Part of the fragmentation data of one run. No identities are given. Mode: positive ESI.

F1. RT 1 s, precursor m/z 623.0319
[623.0319, 100]
[540.0035, 84]
[477.9851, 34]
[558.0154, 27]
[393.9626, 18]
[475.9899, 17]
[455.9819, 16]
[415.9663, 12]
[413.9689, 12]
[331.9422, 10]
[541.0067, 8]
[351.9499, 8]
[289.9289, 6]
[457.9802, 5]
[353.9464, 4]
[559.0182, 4]
[269.9228, 4]
[287.9334, 4]

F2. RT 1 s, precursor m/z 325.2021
[325.2016, 100]
[262.9152, 6]
[189.0775, 6]
[159.0933, 5]
[172.8371, 4]
[145.0738, 4]
[133.0715, 4]
[175.0849, 4]

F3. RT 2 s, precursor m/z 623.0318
[623.0312, 100]
[540.0037, 86]
[477.9842, 32]
[558.0157, 28]
[475.9895, 20]
[393.9634, 18]
[455.9823, 17]
[415.9647, 14]
[413.9696, 12]
[331.9423, 10]
[541.0062, 9]
[351.9492, 7]
[457.9792, 6]
[289.9301, 5]
[269.9223, 4]
[395.9594, 4]
[290.9145, 4]
[559.0203, 4]

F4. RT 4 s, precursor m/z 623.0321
[623.0321, 100]
[540.0034, 92]
[477.9846, 36]
[558.0145, 26]
[393.9627, 20]
[475.9884, 18]
[455.9828, 18]
[413.9694, 12]
[415.9645, 12]
[541.0059, 10]
[331.9435, 9]
[351.9502, 9]
[289.9298, 7]
[457.9807, 5]
[269.9206, 5]
[353.9463, 5]
[373.9556, 4]
[290.9133, 4]

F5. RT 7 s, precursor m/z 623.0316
[623.0319, 100]
[540.0033, 85]
[477.9843, 31]
[558.0146, 26]
[393.9623, 19]
[455.9824, 18]
[475.9890, 18]
[415.9648, 12]
[541.0063, 10]
[413.9699, 10]
[331.9428, 10]
[351.9490, 7]
[289.9292, 6]
[457.9790, 5]
[373.9556, 4]
[329.9483, 4]
[290.9142, 4]

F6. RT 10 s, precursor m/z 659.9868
[341.1976, 100]
[355.1786, 71]
[343.2121, 61]
[357.1920, 34]
[339.1857, 29]
[325.2011, 25]
[356.1826, 24]
[342.1985, 20]
[345.2292, 19]
[344.2136, 18]
[359.2052, 16]
[327.2204, 13]
[340.1864, 11]
[602.0195, 11]
[353.2011, 9]
[326.2020, 8]
[358.1909, 7]
[361.2253, 7]

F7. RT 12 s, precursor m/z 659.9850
[341.1984, 100]
[343.2131, 84]
[355.1766, 70]
[339.1854, 40]
[325.2012, 36]
[357.1903, 32]
[342.2033, 26]
[356.1797, 20]
[602.0206, 17]
[345.2300, 13]
[344.2156, 10]
[622.0251, 9]
[340.1860, 8]
[353.1595, 8]
[353.1980, 8]
[327.2165, 8]
[356.2163, 7]
[326.2017, 6]

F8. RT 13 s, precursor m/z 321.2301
[218.9642, 100]
[190.9672, 49]
[200.9519, 49]
[182.9386, 42]
[220.9621, 36]
[192.9639, 24]
[219.9673, 24]
[162.9689, 23]
[191.9659, 21]
[184.9394, 18]
[202.9494, 16]
[201.9534, 14]
[154.9421, 13]
[183.9883, 12]
[212.0257, 11]
[138.9443, 11]
[172.9559, 11]
[147.0901, 11]

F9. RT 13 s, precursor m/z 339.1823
[218.9639, 100]
[200.9519, 44]
[182.9405, 42]
[220.9633, 38]
[190.9672, 36]
[219.9647, 33]
[183.9412, 15]
[172.9559, 15]
[184.9388, 13]
[192.9630, 13]
[154.9427, 13]
[202.9487, 11]
[162.9692, 10]
[191.9682, 8]
[201.9520, 8]
[208.9317, 8]
[177.0036, 7]
[258.9482, 6]

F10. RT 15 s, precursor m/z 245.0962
[186.0776, 100]
[245.0957, 50]
[137.0432, 32]
[230.0712, 29]
[184.0613, 24]
[150.0521, 17]
[118.0926, 12]
[209.0717, 11]
[155.0559, 11]
[198.0588, 10]
[151.0597, 9]
[163.0621, 7]
[187.0809, 7]
[199.0507, 7]
[168.0647, 6]
[185.0682, 6]
[199.0860, 6]
[138.0490, 6]

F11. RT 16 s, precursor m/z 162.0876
[162.0878, 100]
[102.0588, 21]
[116.0767, 6]
[103.0071, 3]
[130.0577, 2]
[103.0613, 2]
[71.0345, 2]
[58.0251, 1]
[70.9756, 1]
[160.0701, 1]
[60.9887, 1]
[96.0459, 1]
[128.0767, 1]
[86.0620, 1]

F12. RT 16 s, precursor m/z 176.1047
[174.0890, 100]
[114.0607, 37]
[176.1033, 30]
[98.0638, 24]
[84.9938, 23]
[127.0334, 13]
[128.0775, 13]
[82.0293, 12]
[83.0363, 12]
[142.0599, 7]
[71.0115, 5]
[139.9251, 5]
[117.0245, 5]
[129.0815, 5]

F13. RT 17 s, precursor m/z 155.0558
[109.0444, 100]
[110.0519, 61]
[155.0558, 38]
[95.0264, 23]
[137.0430, 9]
[111.0581, 7]

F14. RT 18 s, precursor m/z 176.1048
[174.0892, 100]
[176.1038, 43]
[135.0634, 40]
[144.0533, 39]
[131.0394, 34]
[84.9929, 33]
[114.0604, 28]
[159.0620, 27]
[92.8665, 26]
[145.0567, 26]
[132.0491, 21]
[158.0537, 20]
[87.0086, 20]
[142.0591, 18]
[83.0382, 17]
[128.0782, 17]
[160.0534, 16]
[108.0508, 15]

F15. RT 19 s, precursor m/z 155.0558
[109.0443, 100]
[110.0518, 58]
[155.0555, 40]
[95.0264, 20]
[137.0427, 9]
[111.0583, 5]

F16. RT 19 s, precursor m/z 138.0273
[138.0272, 100]
[92.0153, 45]
[94.0311, 43]
[93.0228, 16]
[110.0287, 13]
[77.9968, 11]
[96.0097, 8]
[95.0334, 5]
[79.0045, 4]
[64.9998, 4]
[125.0178, 3]
[80.0122, 3]
[119.0058, 2]
[136.0113, 2]
[95.0045, 2]

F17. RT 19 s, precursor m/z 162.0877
[162.0876, 100]
[144.0536, 58]
[143.0462, 26]
[102.0586, 15]
[117.0387, 15]
[115.0229, 13]
[91.0203, 9]
[145.0559, 8]
[155.0343, 7]
[127.0242, 5]
[160.0764, 5]
[116.0762, 4]
[103.0051, 4]
[118.0333, 4]
[101.0279, 3]
[121.0624, 3]
[130.0565, 3]
[128.0277, 3]

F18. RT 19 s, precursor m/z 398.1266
[164.0466, 100]
[162.0307, 47]
[176.0473, 19]
[325.1085, 17]
[165.0484, 13]
[146.0329, 12]
[368.2338, 10]
[109.0328, 10]
[177.0582, 9]
[381.0997, 9]
[147.0526, 9]
[396.2298, 9]
[149.0702, 9]
[161.0727, 8]
[163.0339, 8]
[93.0356, 8]
[135.0521, 8]
[190.0277, 7]

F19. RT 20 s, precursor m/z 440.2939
[440.2942, 100]
[438.2783, 34]
[408.2651, 3]
[159.0542, 2]
[406.2563, 2]
[149.0717, 2]
[123.0506, 2]
[392.2357, 2]
[121.0346, 2]
[147.0548, 2]
[135.0519, 2]
[177.0666, 2]
[95.0161, 2]
[153.0651, 2]
[175.0515, 2]
[171.0930, 1]
[225.1028, 1]

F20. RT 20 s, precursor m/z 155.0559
[109.0444, 100]
[110.0518, 68]
[155.0559, 41]
[95.0267, 25]
[137.0424, 10]
[111.0577, 7]

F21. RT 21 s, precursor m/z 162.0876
[162.0876, 100]
[102.0581, 14]
[116.0756, 9]
[144.0547, 7]
[103.0064, 6]
[117.0394, 5]
[84.9945, 5]
[91.0191, 4]
[128.0336, 3]
[105.0410, 3]
[100.9911, 3]
[130.0541, 3]
[160.0741, 3]

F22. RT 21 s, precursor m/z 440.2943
[438.2792, 100]
[440.2942, 80]

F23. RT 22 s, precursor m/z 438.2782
[438.2783, 100]
[436.2635, 19]
[406.2484, 5]
[406.2163, 4]
[135.0513, 4]
[153.0654, 4]
[165.0659, 3]
[147.0527, 3]
[145.0759, 3]
[123.0509, 3]
[105.0369, 3]
[175.0868, 3]
[93.0354, 3]
[157.0752, 2]
[109.0340, 2]
[171.0975, 2]
[119.0537, 2]
[159.0942, 2]

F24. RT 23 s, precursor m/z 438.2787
[438.2788, 100]
[436.2627, 59]
[161.0683, 7]
[406.2432, 6]
[175.0526, 6]
[105.0398, 6]
[119.0549, 6]
[123.0523, 6]
[169.0764, 6]
[408.2650, 5]
[404.2383, 5]
[147.0898, 5]
[407.2003, 5]
[131.0582, 5]
[405.2386, 4]
[149.0702, 4]
[135.0508, 4]
[139.0451, 4]

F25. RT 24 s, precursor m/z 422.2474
[422.2495, 100]
[420.2292, 37]
[405.1798, 28]
[420.2614, 28]
[224.0716, 25]
[161.0683, 25]
[374.2223, 25]
[390.2168, 24]
[392.2713, 24]
[151.0483, 24]
[121.0348, 23]
[163.0493, 23]
[145.0734, 22]
[177.0688, 21]
[95.0163, 21]
[406.2500, 20]
[157.0755, 18]
[125.0287, 18]

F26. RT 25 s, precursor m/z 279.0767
[124.0573, 100]
[108.0126, 59]
[204.0232, 48]
[155.9856, 45]
[186.0106, 35]
[92.0153, 32]
[213.0935, 21]
[279.0761, 13]
[122.0407, 10]
[125.0599, 7]
[93.0221, 5]
[95.0263, 5]
[205.0258, 4]

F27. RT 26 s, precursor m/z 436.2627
[436.2631, 100]
[404.2357, 20]
[179.0476, 17]
[405.1827, 17]
[274.1304, 16]
[165.0660, 15]
[206.1002, 15]
[109.0345, 14]
[111.0129, 14]
[163.0508, 14]
[93.0364, 13]
[151.0499, 12]
[193.0849, 12]
[403.1666, 12]
[105.0352, 11]
[434.2104, 11]
[145.0729, 11]
[263.1078, 11]

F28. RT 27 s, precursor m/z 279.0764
[124.0573, 100]
[108.0127, 59]
[204.0229, 46]
[155.9856, 38]
[186.0108, 29]
[92.0153, 28]
[213.0939, 18]
[122.0414, 9]
[279.0761, 8]
[125.0607, 6]
[95.0270, 5]

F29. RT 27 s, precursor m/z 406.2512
[406.2493, 100]
[145.0742, 43]
[374.2242, 41]
[147.0525, 32]
[93.0352, 29]
[390.2574, 26]
[119.0555, 25]
[389.1842, 25]
[131.0552, 24]
[373.1519, 24]
[179.0884, 23]
[133.0734, 23]
[149.0715, 22]
[157.0784, 22]
[159.0917, 22]
[143.0596, 21]
[251.1152, 20]
[404.2366, 20]

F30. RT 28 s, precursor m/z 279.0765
[124.0575, 100]
[108.0126, 60]
[204.0224, 45]
[92.0152, 37]
[155.9855, 36]
[186.0107, 28]
[213.0923, 23]
[279.0755, 12]
[125.0623, 8]
[122.0405, 8]
[109.0156, 7]
[95.0267, 6]
[123.0489, 5]
[93.0205, 4]

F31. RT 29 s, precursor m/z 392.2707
[392.2701, 100]
[390.2535, 24]
[119.0551, 22]
[147.0538, 16]
[133.0728, 15]
[159.0563, 15]
[145.0742, 14]
[175.0876, 13]
[107.0566, 12]
[123.0139, 12]
[153.0651, 12]
[147.0903, 12]
[159.0913, 12]
[177.0663, 11]
[105.0391, 11]
[155.0596, 11]
[390.1900, 11]
[131.0546, 11]

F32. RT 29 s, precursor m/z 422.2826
[422.2797, 100]
[374.2216, 35]
[420.2279, 25]
[420.2679, 23]
[145.0748, 22]
[121.0702, 22]
[159.0533, 21]
[175.0521, 20]
[163.0509, 19]
[149.0695, 18]
[191.0850, 17]
[375.1702, 17]
[403.1654, 16]
[363.1646, 16]
[149.0333, 16]
[405.1828, 15]
[359.1753, 15]
[390.2173, 14]

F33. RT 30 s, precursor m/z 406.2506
[406.2523, 100]
[149.0326, 33]
[147.0528, 28]
[175.0497, 27]
[161.0717, 22]
[159.0905, 21]
[189.0656, 21]
[131.0555, 20]
[404.2301, 20]
[387.1694, 19]
[143.0562, 19]
[91.0198, 18]
[165.0648, 18]
[135.0503, 18]
[119.0545, 17]
[121.0351, 16]
[107.0549, 16]
[171.0568, 16]

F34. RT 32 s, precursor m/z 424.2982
[424.2983, 100]
[422.2809, 15]
[119.0554, 9]
[422.2475, 8]
[149.0700, 8]
[95.0143, 7]
[135.0526, 7]
[157.0756, 7]
[161.0696, 7]
[165.0662, 7]
[121.0713, 6]
[81.0334, 6]
[159.0535, 6]
[149.0349, 6]
[171.0929, 6]
[268.1751, 6]
[422.2034, 6]
[107.0541, 6]

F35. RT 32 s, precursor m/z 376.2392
[376.2401, 100]
[175.0510, 53]
[105.0377, 44]
[133.0742, 43]
[157.0768, 35]
[131.0569, 34]
[135.0534, 33]
[199.1269, 30]
[161.0329, 29]
[161.0702, 25]
[197.0772, 24]
[121.0723, 23]
[147.0528, 23]
[173.0717, 21]
[163.0494, 21]
[358.2308, 21]
[374.1894, 21]
[109.0329, 21]

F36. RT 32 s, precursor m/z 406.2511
[406.2502, 100]
[149.0326, 50]
[121.0354, 46]
[135.0538, 44]
[133.0720, 42]
[388.2397, 36]
[149.0694, 35]
[131.0557, 32]
[189.0682, 32]
[159.0921, 30]
[175.0526, 29]
[157.0776, 28]
[404.2387, 28]
[389.1849, 28]
[107.0539, 27]
[163.0494, 26]
[387.1669, 26]
[375.1655, 22]

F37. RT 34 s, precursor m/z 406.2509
[406.2509, 100]
[163.0489, 48]
[133.0726, 46]
[121.0355, 42]
[388.2386, 39]
[387.1695, 39]
[377.1862, 35]
[147.0549, 34]
[362.1877, 34]
[107.0529, 31]
[249.1361, 31]
[373.1522, 30]
[95.0153, 30]
[233.0972, 30]
[145.0754, 29]
[143.0594, 27]
[359.1679, 26]
[191.0841, 26]

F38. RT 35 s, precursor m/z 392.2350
[346.1910, 100]
[332.2106, 32]
[175.0525, 24]
[147.0548, 22]
[392.2346, 20]
[347.1927, 19]
[162.0417, 18]
[164.0226, 18]
[360.2086, 15]
[119.0560, 15]
[234.1319, 15]
[107.0534, 14]
[133.0727, 12]
[131.0566, 12]
[161.0695, 11]
[203.0863, 11]
[93.0360, 11]
[157.0741, 11]

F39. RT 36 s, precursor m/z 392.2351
[346.1904, 100]
[392.2338, 24]
[390.2563, 22]
[162.0422, 19]
[175.0517, 18]
[332.2109, 18]
[147.0538, 18]
[347.1943, 17]
[131.0572, 16]
[119.0550, 15]
[145.0749, 14]
[133.0730, 14]
[159.0923, 13]
[164.0227, 12]
[105.0374, 12]
[161.0345, 12]
[360.2063, 11]
[161.0711, 10]

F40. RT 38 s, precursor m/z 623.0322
[623.0321, 100]
[540.0040, 88]
[477.9848, 32]
[558.0142, 27]
[393.9621, 21]
[475.9888, 21]
[455.9826, 18]
[413.9693, 13]
[415.9666, 13]
[331.9423, 9]
[541.0064, 9]
[351.9495, 8]
[457.9782, 6]
[289.9298, 5]
[353.9456, 4]
[373.9553, 4]
[269.9221, 4]
[287.9338, 4]

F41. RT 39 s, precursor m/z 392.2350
[390.2567, 100]
[346.1903, 63]
[332.2125, 29]
[135.0529, 27]
[133.0730, 25]
[119.0539, 23]
[390.1876, 22]
[389.1853, 20]
[360.2061, 19]
[163.0471, 19]
[147.0521, 19]
[161.0705, 19]
[143.0578, 18]
[145.0743, 18]
[203.0860, 18]
[129.0414, 17]
[131.0557, 17]
[175.0503, 16]

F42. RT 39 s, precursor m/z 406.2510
[360.2071, 100]
[346.2267, 45]
[133.0723, 38]
[215.0425, 38]
[374.2206, 23]
[406.2505, 23]
[361.2083, 22]
[373.2499, 20]
[388.1861, 20]
[364.1825, 18]
[233.0977, 12]
[347.2294, 11]
[159.0546, 11]
[404.2717, 11]
[97.0316, 10]
[163.0495, 10]
[189.0673, 8]
[145.0741, 8]

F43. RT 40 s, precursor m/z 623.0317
[623.0316, 100]
[540.0034, 82]
[477.9842, 31]
[558.0155, 24]
[475.9889, 20]
[455.9818, 18]
[393.9633, 17]
[413.9702, 11]
[415.9644, 11]
[331.9424, 9]
[541.0049, 9]
[351.9505, 8]
[289.9301, 6]
[457.9790, 5]
[290.9143, 4]

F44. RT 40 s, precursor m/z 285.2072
[145.0739, 100]
[171.0928, 87]
[157.0750, 83]
[159.0910, 73]
[119.0557, 64]
[143.0584, 60]
[185.1100, 58]
[133.0728, 53]
[267.1939, 50]
[227.1614, 48]
[105.0377, 47]
[121.0718, 41]
[107.0543, 40]
[183.0946, 39]
[175.0885, 38]
[199.1266, 37]
[169.0774, 35]
[93.0361, 35]

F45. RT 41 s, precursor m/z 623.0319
[623.0317, 100]
[540.0033, 90]
[477.9854, 34]
[558.0146, 30]
[475.9897, 20]
[393.9627, 18]
[455.9815, 16]
[413.9689, 13]
[415.9656, 11]
[331.9433, 11]
[541.0070, 10]
[351.9503, 8]
[289.9300, 6]
[457.9780, 5]
[290.9146, 4]
[478.9883, 4]
[353.9453, 4]

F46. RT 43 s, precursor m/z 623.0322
[623.0317, 100]
[540.0037, 88]
[477.9846, 31]
[558.0146, 28]
[475.9888, 18]
[393.9624, 17]
[455.9826, 17]
[413.9703, 10]
[415.9652, 10]
[331.9422, 10]
[541.0066, 9]
[289.9309, 6]
[351.9508, 6]
[457.9787, 5]
[353.9454, 4]
[287.9328, 4]
[269.9210, 4]
[329.9482, 4]

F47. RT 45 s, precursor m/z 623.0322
[623.0317, 100]
[540.0031, 89]
[477.9844, 34]
[558.0151, 29]
[393.9628, 22]
[475.9895, 20]
[455.9822, 16]
[413.9698, 14]
[415.9655, 11]
[331.9423, 11]
[541.0064, 11]
[351.9489, 7]
[457.9779, 5]
[289.9288, 5]
[269.9217, 5]
[478.9836, 4]
[373.9552, 4]
[353.9460, 4]

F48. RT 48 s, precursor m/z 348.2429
[348.2433, 100]
[135.0515, 93]
[93.0358, 89]
[149.0692, 81]
[346.2478, 80]
[145.0732, 60]
[175.0896, 59]
[143.0582, 54]
[107.0533, 54]
[171.0925, 53]
[163.0489, 52]
[161.0718, 51]
[157.0765, 51]
[133.0726, 50]
[147.0899, 49]
[159.0544, 44]
[183.0948, 43]
[121.0340, 43]

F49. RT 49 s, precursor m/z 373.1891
[373.1886, 100]
[165.0906, 14]
[371.1754, 13]
[107.0535, 13]
[133.0729, 11]
[159.0901, 10]
[131.0564, 10]
[357.1957, 9]
[297.9752, 7]
[315.1441, 7]
[185.1112, 6]
[173.0727, 6]
[233.0629, 6]
[316.2093, 6]
[355.1812, 6]
[187.0540, 5]
[189.0676, 5]
[155.0574, 5]

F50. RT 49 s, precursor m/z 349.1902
[105.0375, 100]
[119.0551, 81]
[157.0752, 79]
[159.0927, 77]
[135.0523, 74]
[107.0532, 70]
[161.0711, 70]
[133.0726, 62]
[131.0578, 62]
[93.0361, 61]
[163.0488, 59]
[149.0703, 59]
[159.0554, 58]
[145.0753, 58]
[187.0884, 55]
[147.0536, 51]
[143.0573, 46]
[121.0713, 43]

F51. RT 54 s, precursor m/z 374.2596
[374.2583, 100]
[119.0563, 16]
[145.0735, 16]
[95.0509, 13]
[173.1103, 11]
[100.9389, 11]
[159.0932, 10]
[143.0588, 9]
[105.0373, 9]
[195.0942, 8]
[157.0748, 8]
[355.1742, 8]
[372.1742, 8]
[315.1488, 7]
[185.1085, 7]
[247.9171, 7]
[163.0848, 7]
[131.0571, 7]

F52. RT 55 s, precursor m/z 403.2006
[403.2013, 100]
[259.1151, 13]
[189.0669, 7]
[357.1512, 5]
[260.1158, 4]
[401.1864, 3]
[387.1735, 3]
[273.1306, 3]
[261.0956, 3]
[359.1685, 2]
[401.1488, 2]
[317.1304, 2]
[91.0193, 2]
[163.0509, 2]
[274.1293, 2]
[145.0737, 2]
[123.0527, 2]
[373.1516, 2]

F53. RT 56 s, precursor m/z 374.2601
[374.2599, 100]
[356.2489, 7]
[133.0738, 6]
[145.0749, 6]
[191.0857, 5]
[173.0733, 5]
[147.0895, 5]
[175.0865, 5]
[93.0353, 4]
[129.0396, 4]
[163.0497, 4]
[161.0718, 4]
[131.0559, 4]
[177.0648, 4]
[197.1106, 4]
[105.0390, 4]
[121.0707, 4]
[329.1962, 4]

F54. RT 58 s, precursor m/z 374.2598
[374.2592, 100]
[173.0722, 14]
[166.0604, 14]
[177.0693, 12]
[213.1068, 9]
[143.0571, 9]
[163.0494, 8]
[329.1998, 8]
[145.0723, 7]
[167.0669, 7]
[356.2484, 7]
[131.0563, 7]
[105.0386, 6]
[135.0538, 6]
[107.0535, 6]
[159.0907, 6]
[169.0777, 6]
[119.0562, 6]

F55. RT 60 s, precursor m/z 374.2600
[374.2594, 100]
[173.0731, 19]
[177.0679, 16]
[329.2019, 12]
[372.1763, 12]
[163.0499, 11]
[145.0736, 10]
[105.0381, 10]
[159.0556, 9]
[91.0195, 8]
[166.0624, 8]
[143.0574, 7]
[213.1079, 7]
[173.1103, 7]
[169.0788, 7]
[119.0562, 7]
[359.1695, 7]
[133.0727, 7]

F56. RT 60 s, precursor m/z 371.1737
[371.1730, 100]
[161.0710, 11]
[93.0368, 11]
[157.0744, 10]
[133.0735, 10]
[105.0367, 9]
[173.0738, 9]
[137.0712, 9]
[171.0922, 8]
[159.0888, 8]
[189.0701, 7]
[183.0968, 7]
[119.0547, 7]
[147.0877, 7]
[177.0658, 6]
[145.0734, 6]
[109.0693, 6]
[95.0156, 6]

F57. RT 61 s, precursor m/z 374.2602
[374.2590, 100]
[359.1728, 52]
[372.1781, 39]
[189.0698, 31]
[166.0620, 31]
[105.0365, 23]
[145.0733, 22]
[177.0678, 20]
[133.0719, 19]
[131.0591, 19]
[163.0504, 17]
[173.0746, 17]
[245.1035, 15]
[183.0921, 15]
[185.1112, 14]
[205.0991, 14]
[161.0716, 14]
[81.0337, 13]

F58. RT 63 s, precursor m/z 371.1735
[371.1744, 100]
[369.1601, 10]
[355.1757, 7]
[163.0509, 7]
[247.9173, 6]
[93.0362, 6]
[95.0168, 6]
[355.9428, 6]
[157.0800, 6]
[131.0586, 5]
[229.9028, 5]
[145.0736, 5]
[147.0512, 5]
[173.0677, 5]
[210.1240, 5]
[159.0547, 5]
[133.0709, 5]
[369.2121, 4]

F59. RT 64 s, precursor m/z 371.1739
[371.1729, 100]
[369.1573, 8]
[315.1415, 5]
[159.0916, 4]
[105.0399, 4]
[145.0731, 4]
[135.0521, 4]
[107.0551, 4]
[183.0939, 4]
[133.0719, 4]
[247.9141, 4]
[137.0694, 3]
[93.0357, 3]
[95.0521, 3]
[143.0602, 3]
[81.0328, 3]
[369.1938, 3]
[369.2320, 3]

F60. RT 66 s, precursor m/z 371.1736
[371.1736, 100]
[145.0745, 5]
[157.0732, 5]
[95.0515, 4]
[107.0538, 4]
[81.0343, 4]
[175.0866, 4]
[159.0911, 4]
[93.0367, 4]
[177.0651, 4]
[109.0337, 3]
[247.9144, 3]
[187.1250, 3]
[149.0691, 3]
[369.1636, 3]
[171.0940, 3]
[297.1694, 3]
[343.1779, 3]

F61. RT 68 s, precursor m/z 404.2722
[404.2727, 100]
[357.1552, 16]
[387.1655, 14]
[389.1870, 11]
[359.1804, 10]
[371.1750, 10]
[173.0723, 10]
[347.1721, 9]
[373.1530, 9]
[93.0369, 9]
[149.0688, 9]
[145.0733, 8]
[131.0568, 8]
[301.1656, 8]
[233.1009, 8]
[169.0766, 8]
[357.1237, 8]
[371.1341, 7]

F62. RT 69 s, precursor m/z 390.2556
[390.2558, 100]
[371.1708, 20]
[107.0552, 19]
[157.0762, 19]
[145.0740, 19]
[143.0578, 16]
[388.1721, 16]
[329.1586, 15]
[163.0507, 15]
[189.0674, 15]
[177.0674, 14]
[175.0530, 14]
[105.0386, 13]
[135.0520, 13]
[173.0713, 12]
[171.0928, 12]
[161.0698, 11]
[119.0548, 11]

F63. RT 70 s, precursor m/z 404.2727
[404.2717, 100]
[357.1559, 57]
[371.1743, 25]
[373.1538, 23]
[359.1742, 18]
[301.1619, 18]
[355.1417, 17]
[95.0170, 17]
[203.0446, 16]
[358.1547, 15]
[149.0720, 15]
[171.0938, 15]
[177.0677, 15]
[169.0788, 14]
[251.1081, 14]
[191.0847, 14]
[221.1144, 13]
[183.0945, 13]

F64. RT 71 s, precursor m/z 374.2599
[374.2603, 100]
[177.0680, 34]
[133.0724, 19]
[166.0611, 18]
[145.0742, 17]
[163.0508, 13]
[173.0720, 12]
[105.0373, 12]
[143.0570, 12]
[107.0534, 12]
[161.0712, 11]
[159.0897, 10]
[189.0679, 10]
[119.0560, 9]
[167.0660, 9]
[147.0895, 9]
[149.0706, 9]
[213.1081, 8]

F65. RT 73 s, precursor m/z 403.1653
[358.2277, 100]
[359.2304, 26]
[403.1647, 20]
[205.0892, 12]
[251.1081, 11]
[192.0833, 9]
[373.1555, 8]
[193.0857, 7]
[401.1805, 6]
[359.1692, 6]
[177.0660, 5]
[343.1976, 5]
[233.0943, 5]
[157.0766, 5]
[387.1708, 5]
[163.0499, 5]
[105.0367, 5]
[340.2194, 4]

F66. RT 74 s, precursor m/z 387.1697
[387.1698, 100]
[357.1576, 16]
[341.1648, 14]
[359.1775, 13]
[329.1620, 11]
[133.0719, 10]
[371.1752, 10]
[121.0714, 9]
[247.1140, 9]
[219.0800, 9]
[205.0629, 8]
[177.0694, 8]
[287.1061, 8]
[339.1468, 7]
[107.0555, 7]
[385.2294, 7]
[249.1278, 7]
[317.1604, 7]

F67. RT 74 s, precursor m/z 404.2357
[358.2276, 100]
[359.2308, 20]
[193.0879, 8]
[177.0661, 8]
[192.0820, 8]
[205.0905, 7]
[340.2148, 6]
[145.0752, 6]
[251.1077, 5]
[191.0813, 5]
[163.0517, 5]
[105.0364, 5]
[233.1015, 5]
[187.0887, 4]
[389.1863, 4]
[147.0521, 4]
[215.0861, 4]
[343.2007, 4]

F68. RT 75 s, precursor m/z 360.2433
[360.2415, 100]
[163.0496, 49]
[177.0674, 45]
[131.0571, 44]
[145.0749, 42]
[119.0552, 41]
[171.0947, 36]
[143.0586, 33]
[157.0754, 33]
[93.0356, 31]
[133.0724, 30]
[107.0532, 30]
[147.0889, 30]
[135.0539, 29]
[147.0523, 25]
[121.0721, 25]
[159.0924, 24]
[129.0420, 24]

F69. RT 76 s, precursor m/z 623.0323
[623.0320, 100]
[540.0032, 86]
[477.9842, 34]
[558.0157, 27]
[475.9891, 19]
[455.9824, 18]
[393.9630, 17]
[415.9649, 13]
[413.9699, 11]
[331.9419, 10]
[541.0061, 10]
[351.9497, 7]
[457.9760, 5]
[289.9297, 5]
[269.9214, 4]
[353.9462, 4]
[287.9348, 4]
[478.9831, 4]

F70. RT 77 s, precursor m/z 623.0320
[623.0315, 100]
[540.0037, 87]
[477.9851, 36]
[558.0155, 28]
[393.9630, 19]
[475.9887, 18]
[455.9812, 16]
[413.9698, 14]
[415.9651, 11]
[331.9434, 10]
[541.0076, 8]
[351.9504, 6]
[289.9293, 6]
[457.9781, 6]
[269.9213, 4]

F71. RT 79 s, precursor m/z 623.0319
[623.0319, 100]
[540.0038, 83]
[477.9843, 32]
[558.0139, 27]
[393.9617, 20]
[475.9883, 17]
[455.9819, 17]
[413.9688, 11]
[415.9664, 11]
[331.9426, 10]
[541.0070, 10]
[351.9495, 6]
[289.9299, 6]
[457.9791, 6]
[478.9821, 4]
[353.9461, 4]
[269.9227, 4]
[291.9246, 4]

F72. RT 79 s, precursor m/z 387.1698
[387.1706, 100]
[355.1411, 48]
[249.1282, 23]
[357.1560, 23]
[359.1786, 19]
[341.1639, 16]
[341.1235, 15]
[371.1724, 14]
[385.1542, 13]
[369.1565, 13]
[329.1632, 12]
[370.1668, 12]
[247.1153, 10]
[245.0974, 8]
[356.1422, 8]
[385.2277, 8]
[133.0726, 8]
[203.0456, 8]

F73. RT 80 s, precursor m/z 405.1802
[358.2264, 100]
[405.1819, 44]
[359.2307, 38]
[403.1985, 17]
[403.1692, 15]
[387.1689, 11]
[373.1515, 10]
[192.0790, 10]
[271.0797, 10]
[359.1402, 9]
[205.0928, 8]
[340.2158, 8]
[191.0699, 8]
[163.0494, 8]
[233.0937, 7]
[219.1042, 7]
[193.0857, 7]
[175.0875, 7]

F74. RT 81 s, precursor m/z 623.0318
[623.0319, 100]
[540.0032, 83]
[477.9851, 31]
[558.0144, 26]
[393.9621, 18]
[455.9825, 18]
[475.9882, 18]
[413.9690, 13]
[415.9654, 12]
[331.9433, 11]
[541.0067, 8]
[351.9498, 7]
[289.9305, 6]
[457.9796, 5]
[373.9553, 4]
[287.9324, 4]
[478.9792, 4]
[291.9256, 3]

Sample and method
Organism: Sarcophyton glaucum
MS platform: maXis
Material: soft coral tissue, dried
Extract: dichloromethane-methanol (1:1)
Latitude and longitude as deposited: 7.83 N, 134.52 E
Genotype: clade D
Method: C18 reverse phase, ESI positive, maXis
Project: Sarcophyton coral samples from Palau
